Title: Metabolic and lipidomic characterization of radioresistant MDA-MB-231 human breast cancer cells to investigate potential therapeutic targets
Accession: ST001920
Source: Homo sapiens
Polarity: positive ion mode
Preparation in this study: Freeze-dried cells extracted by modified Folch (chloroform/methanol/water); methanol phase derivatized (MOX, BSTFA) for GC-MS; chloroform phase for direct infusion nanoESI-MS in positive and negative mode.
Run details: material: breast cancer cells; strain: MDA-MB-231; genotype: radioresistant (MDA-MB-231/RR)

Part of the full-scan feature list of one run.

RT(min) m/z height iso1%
1.73 592.4 3.6e4 -
1.73 1071.5 3.0e4 42
1.73 896.1 2.8e4 -
1.73 776.1 2.5e4 -
1.73 790.6 2.3e4 -
1.73 639.7 2.3e4 -
1.73 581.3 2.1e4 -
1.73 612.3 2.6e4 -
1.73 614.2 2.3e4 -
1.73 632.8 2.1e4 -
1.73 782.7 3.4e4 -
1.73 684.9 2.6e4 -
1.73 607.2 2.3e4 -
1.73 817.5 3.6e4 -
1.73 785.3 3.4e4 -
1.73 895.2 3.3e4 -
1.73 718.6 3.3e4 -
1.73 593.5 3.1e4 -
1.73 640.3 2.5e4 -
1.73 596.2 2.5e4 -
1.73 986.8 2.2e4 -
1.73 809.5 2.1e4 -
1.74 1014.1 4.0e4 50
1.74 832.9 3.3e4 -
1.74 734.6 3.1e4 -
1.74 768.4 3.0e4 -
1.74 704.5 2.3e4 -
1.74 943.8 2.3e4 -
1.74 985.8 2.1e4 -
1.74 579.2 3.2e4 -
1.74 563.5 2.8e4 -
1.74 783.6 2.3e4 -
1.74 657.1 2.2e4 -
1.74 615.6 2.1e4 -
1.74 808.6 3.3e4 -
1.74 733.8 2.9e4 -
1.74 679.9 2.3e4 -
1.74 792.6 2.2e4 -
1.74 836.0 2.2e4 69
1.74 596.9 2.1e4 -
1.74 834.2 2.1e4 -
1.74 687.0 2.0e4 -
1.74 817.0 3.9e4 -
1.74 595.9 2.9e4 -
1.74 684.1 2.7e4 -
1.74 796.1 2.3e4 -
1.74 895.5 2.3e4 -
1.74 813.0 2.2e4 -
1.74 794.4 2.6e4 -
1.74 504.6 2.4e4 -
1.74 828.4 2.4e4 -
1.74 628.2 2.2e4 -
1.74 903.7 2.2e4 -
1.74 733.1 2.1e4 -
1.75 816.4 3.0e4 -
1.75 1036.2 2.8e4 -
1.75 1056.6 2.6e4 -
1.75 812.6 2.4e4 -
1.75 1043.7 2.0e4 -
1.75 758.4 4.0e4 -
1.75 746.5 3.8e4 -
1.75 608.3 3.3e4 -
1.75 759.6 3.3e4 -
1.75 614.8 2.5e4 -
1.75 811.0 2.4e4 -
1.75 623.9 2.2e4 -
1.75 1042.3 2.0e4 -
1.75 521.8 2.0e4 -
1.75 591.9 2.6e4 -
1.75 564.4 2.5e4 -
1.75 822.8 2.4e4 -
1.75 522.6 2.2e4 -
1.75 822.9 2.2e4 -
1.75 791.1 2.1e4 62
1.75 783.0 2.0e4 -
1.75 832.5 3.4e4 -
1.75 836.1 2.5e4 73
1.75 591.2 2.5e4 -
1.75 1039.2 2.2e4 -
1.75 805.6 3.0e4 -
1.75 812.3 2.5e4 -
1.75 677.0 2.4e4 63
1.76 563.0 3.8e4 -
1.76 721.5 3.1e4 51
1.76 774.7 3.0e4 -
1.76 825.9 3.0e4 60
1.76 795.6 2.7e4 72
1.76 986.1 2.6e4 -
1.76 508.7 3.0e4 -
1.76 613.2 2.9e4 -
1.76 782.5 2.7e4 -
1.76 1036.1 2.5e4 -
1.76 794.6 2.5e4 -
1.76 798.7 3.4e4 -
1.76 816.0 3.4e4 -
1.76 762.2 3.2e4 -
1.76 806.4 2.3e4 -
1.76 593.1 3.8e4 -
1.76 1043.3 3.6e4 -
1.76 626.9 3.4e4 -
